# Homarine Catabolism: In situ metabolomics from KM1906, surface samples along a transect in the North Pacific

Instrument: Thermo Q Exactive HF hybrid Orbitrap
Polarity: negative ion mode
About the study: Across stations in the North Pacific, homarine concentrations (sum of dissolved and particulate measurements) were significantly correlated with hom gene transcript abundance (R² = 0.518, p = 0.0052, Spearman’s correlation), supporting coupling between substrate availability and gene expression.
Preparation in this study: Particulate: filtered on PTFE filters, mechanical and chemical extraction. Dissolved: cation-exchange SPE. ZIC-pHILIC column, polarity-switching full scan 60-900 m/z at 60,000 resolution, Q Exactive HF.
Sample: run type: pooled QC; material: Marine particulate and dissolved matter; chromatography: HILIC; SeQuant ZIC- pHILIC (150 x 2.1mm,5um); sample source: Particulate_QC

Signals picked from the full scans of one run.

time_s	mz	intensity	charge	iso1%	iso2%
346	337.331	7.9e4	-	-	-
346	116.079	4.2e4	-	-	-
346	91.980	3.9e4	-	-	-
347	174.003	7.8e4	-	-	-
348	339.051	2.5e5	-	-	-
348	114.935	1.9e5	-	-	-
348	212.017	1.0e5	-	-	-
349	61.017	4.1e5	-	-	-
349	212.235	2.2e5	-	-	-
349	251.079	2.1e5	-	-	-
349	95.028	7.9e4	-	-	-
349	474.286	7.7e4	-	-	-
349	269.249	6.9e4	-	-	-
350	306.058	3.0e5	-	-	-
350	157.011	8.3e4	-	-	-
351	101.023	1.2e5	-	-	-
351	281.036	1.1e5	-	-	-
352	140.985	1.9e5	-	-	-
352	158.126	4.3e4	-	-	-
352	279.039	3.1e5	-	-	-
353	78.966	2.5e5	-	-	-
353	61.998	1.7e5	-	-	-
353	199.007	1.1e5	-	-	-
353	212.240	1.1e5	-	-	-
353	112.998	6.1e4	-	-	-
353	94.997	3.6e4	-	-	-
354	283.630	6.4e4	-	-	-
354	146.024	6.1e4	-	-	-
355	72.992	5.3e4	-	-	-
355	257.925	4.8e4	-	-	-
356	88.039	6.5e4	-	-	-
356	61.036	5.8e4	-	-	-
356	117.928	5.6e4	-	-	-
356	61.027	5.5e4	-	-	-
357	137.940	2.5e5	-	-	-
357	381.007	6.6e4	-	-	-
358	253.218	6.1e4	-	-	-
359	265.148	7.2e4	-	-	-
359	171.066	5.2e4	-	-	-
360	298.914	4.9e4	-	-	-
361	95.975	1.7e5	-	-	-
361	212.877	1.3e5	-	-	-
361	411.090	7.3e4	-	-	-
361	144.110	5.1e4	-	-	-
361	93.017	5.0e4	-	-	-
362	115.003	4.3e4	-	-	-
363	227.057	1.3e5	-	-	-
363	155.946	9.9e4	-	-	-
363	96.008	6.5e4	-	-	-
363	244.130	6.1e4	-	-	-
363	72.992	5.4e4	-	-	-
363	221.155	9.4e4	-	-	-
363	185.154	5.1e4	-	-	-
364	171.102	8.5e4	-	-	-
365	232.925	3.2e5	-	-	-
366	211.912	2.8e5	-	-	-
366	310.902	1.8e5	-	-	-
366	253.217	5.4e4	-	-	-
366	137.035	3.3e4	-	-	-
367	292.892	1.8e5	-	-	-
367	313.931	1.7e5	-	-	-
367	288.909	9.8e4	-	-	-
367	300.980	7.7e4	-	-	-
367	233.924	6.6e4	-	-	-
367	95.028	6.5e4	-	-	-
367	114.019	5.3e4	-	-	-
368	208.934	3.8e5	-	-	-
368	194.906	3.4e5	-	-	-
368	286.912	1.7e5	-	-	-
368	74.990	5.3e4	-	-	-
369	174.954	1.6e5	-	-	-
369	241.218	8.6e4	-	-	-
369	188.093	8.3e4	-	-	-
369	152.035	6.3e4	-	-	-
370	210.932	1.8e5	-	-	-
372	107.035	3.4e5	-	-	-
372	109.040	3.4e5	-	-	-
372	91.029	2.7e5	-	-	-
372	173.957	2.1e5	-	-	-
372	65.013	1.6e5	-	-	-
372	82.029	1.3e5	-	-	-
372	86.024	8.9e4	-	-	-
372	195.906	8.1e4	-	-	-
372	257.925	5.6e4	-	-	-
372	163.061	4.8e4	-	-	-
372	100.039	4.0e4	-	-	-
373	272.884	1.3e5	-	-	-
373	269.249	8.3e4	-	-	-
373	156.943	6.7e4	-	-	-
373	96.008	6.4e4	-	-	-
374	369.061	7.9e4	-	-	-
374	115.003	5.9e4	-	-	-
374	95.028	6.2e4	-	-	-
376	248.080	1.1e5	-	-	-
376	265.158	6.8e4	-	-	-
377	61.001	1.1e5	-	-	-
377	68.013	9.9e4	-	-	-
377	201.113	9.1e4	-	-	-
378	107.049	6.6e4	-	-	-
378	117.055	6.2e4	-	-	-
379	63.961	1.0e5	-	-	-
379	112.998	6.5e4	-	-	-
379	135.035	5.9e4	-	-	-
379	76.990	5.1e4	-	-	-
380	96.969	4.5e4	-	-	-
381	215.083	8.9e4	-	-	-
383	136.051	6.4e4	-	-	-
383	146.024	6.3e4	-	-	-
384	212.017	1.2e5	-	-	-
384	146.973	9.2e4	-	-	-
386	109.040	3.2e5	-	-	-
386	82.040	2.2e5	-	-	-
386	145.051	1.4e5	-	-	-
386	65.997	1.3e5	-	-	-
386	123.986	4.3e4	-	-	-
387	272.973	1.3e5	-	-	-
388	61.001	1.9e5	-	-	-
389	300.980	9.7e4	-	-	-
389	87.008	6.1e4	-	-	-
389	292.192	4.9e4	-	-	-
389	170.996	8.8e4	-	-	-
390	160.061	9.5e4	-	-	-
391	148.112	1.3e5	-	-	-
391	265.148	7.0e4	-	-	-
391	171.102	6.4e4	-	-	-
391	94.962	4.9e4	-	-	-
392	107.035	3.4e5	-	-	-
392	109.040	3.4e5	-	-	-
392	91.029	2.5e5	-	-	-
392	132.056	2.2e5	-	-	-
392	92.024	1.8e5	-	-	-
393	74.993	3.3e5	-	-	-
393	299.957	1.3e5	-	-	-
393	65.997	9.3e4	-	-	-
393	135.035	7.3e4	-	-	-
393	199.007	7.0e4	-	-	-
394	125.990	2.1e5	-	-	-
394	96.008	4.8e4	-	-	-
395	454.912	1.6e5	-	-	-
395	377.934	1.5e5	-	-	-
395	95.983	8.6e4	-	-	-
395	150.016	8.3e4	-	-	-
395	61.036	6.4e4	-	-	-
395	61.037	5.3e4	-	-	-
395	123.990	4.7e4	-	-	-
396	248.080	8.0e4	-	-	-
396	155.946	7.9e4	-	-	-
397	129.038	2.8e5	-	-	-
397	378.931	1.4e5	-	-	-
398	74.993	3.4e5	-	-	-
399	129.091	1.9e5	-	-	-
399	339.200	1.3e5	-	-	-
401	93.018	5.0e4	-	-	-
402	227.057	1.3e5	-	-	-
402	212.132	1.2e5	-	-	-
402	103.039	9.2e4	-	-	-
402	157.012	7.4e4	-	-	-
402	128.993	5.8e4	-	-	-
403	74.993	3.9e5	-	-	-
403	211.911	3.5e5	-	-	-
403	212.236	3.5e5	-	-	-
403	94.931	1.2e5	-	-	-
403	95.028	1.1e5	-	-	-
403	124.917	9.1e4	-	-	-
403	125.063	8.8e4	-	-	-
403	310.903	7.7e4	-	-	-
403	248.766	7.2e4	-	-	-
404	188.093	8.3e4	-	-	-
405	61.018	2.9e5	-	-	-
405	212.241	1.2e5	-	-	-
405	121.075	8.1e4	-	-	-
405	152.035	8.0e4	-	-	-
406	91.021	2.7e5	-	-	-
406	171.102	5.6e4	-	-	-
406	227.086	4.4e4	-	-	-
407	61.036	6.9e4	-	-	-
408	141.000	2.6e5	-	-	-
408	110.035	1.8e5	-	-	-
408	114.935	1.8e5	-	-	-
409	73.028	3.0e5	-	-	-
409	227.052	1.5e5	-	-	-
409	219.175	7.3e4	-	-	-
409	117.018	6.0e4	-	-	-
409	300.953	1.1e5	-	-	-
409	241.218	8.0e4	-	-	-
410	91.029	3.0e5	-	-	-
410	132.056	2.7e5	-	-	-
410	82.040	2.3e5	-	-	-
410	65.997	2.1e5	-	-	-
410	92.024	1.8e5	-	-	-
410	145.051	1.8e5	-	-	-
410	82.029	1.5e5	-	-	-
410	68.013	1.5e5	-	-	-
410	105.045	1.4e5	-	-	-
410	150.066	1.2e5	-	-	-
410	123.920	4.5e4	-	-	-
411	155.001	3.9e5	-	-	-
412	169.098	1.1e5	-	-	-
412	269.249	6.6e4	-	-	-
413	212.240	1.1e5	-	-	-
414	171.102	4.5e4	-	-	-
415	283.130	3.3e5	-	-	-
416	165.019	1.6e5	-	-	-
416	109.005	1.3e5	-	-	-
416	198.954	5.8e4	-	-	-
417	61.001	1.9e5	-	-	-
417	122.975	1.5e5	-	-	-
417	227.058	8.5e4	-	-	-
417	283.638	7.4e4	-	-	-
417	201.113	7.0e4	-	-	-
417	164.971	7.0e4	-	-	-
417	292.192	4.8e4	-	-	-
418	148.043	2.1e5	-	-	-
418	182.049	9.0e4	-	-	-
418	129.055	5.4e4	-	-	-
418	156.943	5.0e4	-	-	-
418	336.080	4.8e4	-	-	-
418	227.048	1.2e5	-	-	-
418	300.980	9.6e4	-	-	-
418	135.035	6.1e4	-	-	-
418	117.018	4.1e4	-	-	-
419	151.062	2.3e5	-	-	-
419	61.998	1.9e5	-	-	-
421	65.997	1.2e5	-	-	-
421	219.175	1.1e5	-	-	-
421	238.128	1.0e5	-	-	-
421	146.024	7.8e4	-	-	-
421	151.039	7.2e4	-	-	-
421	146.973	6.8e4	-	-	-
421	562.874	5.4e4	-	-	-
421	121.051	5.3e4	-	-	-
421	170.028	5.2e4	-	-	-
422	134.972	7.1e4	-	-	-
422	336.899	6.0e4	-	-	-
422	199.007	5.5e4	-	-	-
422	88.039	5.1e4	-	-	-
423	162.041	1.7e5	-	-	-
423	140.965	7.0e4	-	-	-
423	61.037	6.0e4	-	-	-
423	107.049	5.0e4	-	-	-
425	337.331	6.6e4	-	-	-
425	163.061	6.5e4	-	-	-
426	131.083	2.9e5	-	-	-
426	471.943	1.6e5	-	-	-
426	115.033	1.5e5	-	-	-
426	61.036	6.4e4	-	-	-
426	292.192	5.2e4	-	-	-
427	148.043	1.5e5	-	-	-
428	314.849	7.2e4	-	-	-
428	269.249	7.7e4	-	-	-
428	188.093	7.2e4	-	-	-
429	244.968	2.0e5	-	-	-
429	72.992	7.3e4	-	-	-
430	155.082	1.1e5	-	-	-
430	146.045	7.6e4	-	-	-
431	235.911	7.1e4	-	-	-
432	75.008	2.4e5	-	-	-
432	242.970	1.2e5	-	-	-
432	246.966	1.0e5	-	-	-
432	95.028	8.7e4	-	-	-
432	157.086	6.0e4	-	-	-
433	61.001	1.8e5	-	-	-
433	109.941	6.3e4	-	-	-
434	109.040	2.9e5	-	-	-
434	132.056	2.4e5	-	-	-
434	82.029	1.3e5	-	-	-
434	95.024	7.6e4	-	-	-
434	151.039	7.2e4	-	-	-
435	211.912	2.9e5	-	-	-
435	212.235	1.9e5	-	-	-
435	101.023	7.2e4	-	-	-
436	63.961	6.8e4	-	-	-
437	227.057	1.6e5	-	-	-
438	82.040	1.8e5	-	-	-
438	130.040	1.2e5	-	-	-
438	65.997	1.2e5	-	-	-
438	105.045	1.1e5	-	-	-
439	78.954	1.2e5	-	-	-
439	212.017	1.1e5	-	-	-
439	116.933	7.4e4	-	-	-
439	91.029	2.5e5	-	-	-
439	86.024	1.1e5	-	-	-
439	171.067	1.0e5	-	-	-
440	226.899	8.5e4	-	-	-
441	212.133	1.0e5	-	-	-
442	80.953	1.1e5	-	-	-
442	94.931	9.3e4	-	-	-
442	135.035	8.6e4	-	-	-
443	392.820	9.8e4	-	-	-
443	108.995	9.5e4	-	-	-
444	203.082	2.6e5	-	-	-
444	206.163	7.5e4	-	-	-
444	98.024	6.9e4	-	-	-
445	340.848	2.0e5	-	-	-
445	342.845	1.1e5	-	-	-
445	201.113	9.9e4	-	-	-
445	167.851	9.7e4	-	-	-
445	290.007	8.0e4	-	-	-
445	228.897	7.7e4	-	-	-
445	292.005	5.8e4	-	-	-
446	80.877	2.2e5	-	-	-
446	61.115	1.8e5	-	-	-
446	212.877	1.6e5	-	-	-
446	211.278	1.6e5	-	-	-
446	338.850	1.4e5	-	-	-
446	308.676	1.2e5	-	-	-
446	241.968	8.3e4	-	-	-
447	178.996	1.0e5	-	-	-
448	184.085	1.2e5	-	-	-
448	63.961	7.2e4	-	-	-
448	107.035	1.6e5	-	-	-
448	120.056	1.2e5	-	-	-
448	231.934	1.2e5	-	-	-
448	390.822	1.1e5	-	-	-
448	135.970	8.0e4	-	-	-
449	277.922	1.9e5	-	-	-
449	143.920	8.2e4	-	-	-
449	140.965	7.9e4	-	-	-
450	392.820	1.9e5	-	-	-
450	139.050	8.8e4	-	-	-
451	473.283	1.3e5	-	-	-
451	188.093	8.0e4	-	-	-
451	98.024	7.3e4	-	-	-
452	279.920	1.3e5	-	-	-
452	122.085	1.3e5	-	-	-
452	126.997	1.2e5	-	-	-
452	354.878	6.8e4	-	-	-
453	195.998	3.2e5	-	-	-
453	227.044	1.7e5	-	-	-
453	372.119	8.3e4	-	-	-
453	138.022	7.7e4	-	-	-
454	275.924	1.2e5	-	-	-
454	93.044	1.1e5	-	-	-
455	61.001	1.7e5	-	-	-
455	222.765	9.5e4	-	-	-
456	197.995	2.9e5	-	-	-
456	436.834	1.7e5	-	-	-
456	176.904	1.3e5	-	-	-
457	227.057	1.7e5	-	-	-
457	348.998	1.4e5	-	-	-
457	256.886	9.7e4	-	-	-
458	256.879	4.1e5	-	-	-
458	434.835	2.1e5	-	-	-
458	169.849	1.3e5	-	-	-
458	312.851	9.0e4	-	-	-
458	138.906	7.6e4	-	-	-
459	227.047	1.8e5	-	-	-
459	268.077	1.3e5	-	-	-
461	242.176	6.6e4	-	-	-
462	135.030	1.8e5	-	-	-
462	219.175	7.7e4	-	-	-
463	78.931	1.4e5	-	-	-
463	64.000	1.3e5	-	-	-
463	224.763	1.1e5	-	-	-
464	152.002	1.0e5	-	-	-
464	132.983	1.0e5	-	-	-
465	301.889	2.6e5	-	-	-
465	80.902	1.3e5	-	-	-
466	129.038	1.1e5	-	-	-
466	148.051	6.9e4	-	-	-
467	61.001	2.7e5	-	-	-
467	347.000	1.9e5	-	-	-
467	68.013	1.6e5	-	-	-
467	82.040	1.5e5	-	-	-
467	134.035	9.8e4	-	-	-
467	92.024	9.6e4	-	-	-
467	80.011	9.3e4	-	-	-
467	373.872	8.7e4	-	-	-
468	134.960	2.7e5	-	-	-
468	334.856	1.6e5	-	-	-
468	61.998	1.9e5	-	-	-
468	235.930	1.3e5	-	-	-
469	136.908	1.0e5	-	-	-
469	157.012	9.4e4	-	-	-
471	305.680	1.5e5	-	-	-
471	553.424	9.6e4	-	-	-
471	296.689	7.8e4	-	-	-
472	227.043	1.9e5	-	-	-
472	80.929	1.4e5	-	-	-
472	78.905	1.1e5	-	-	-
473	141.001	3.1e5	-	-	-
473	281.249	1.7e5	-	-	-
473	308.811	8.5e4	-	-	-
474	80.954	2.5e5	-	-	-
474	212.017	1.1e5	-	-	-
474	206.163	9.0e4	-	-	-
475	265.738	3.3e5	-	-	-
475	212.237	2.7e5	-	-	-
475	302.683	2.7e5	-	-	-
475	78.954	2.3e5	-	-	-
475	227.202	9.3e4	-	-	-
476	301.683	2.4e5	-	-	-
476	61.001	2.3e5	-	-	-
476	138.022	1.2e5	-	-	-
477	77.968	2.8e5	-	-	-
477	303.887	2.1e5	-	-	-
477	117.091	1.4e5	-	-	-
478	306.678	3.1e5	-	-	-
478	87.044	2.6e5	-	-	-
478	152.995	2.0e5	-	-	-
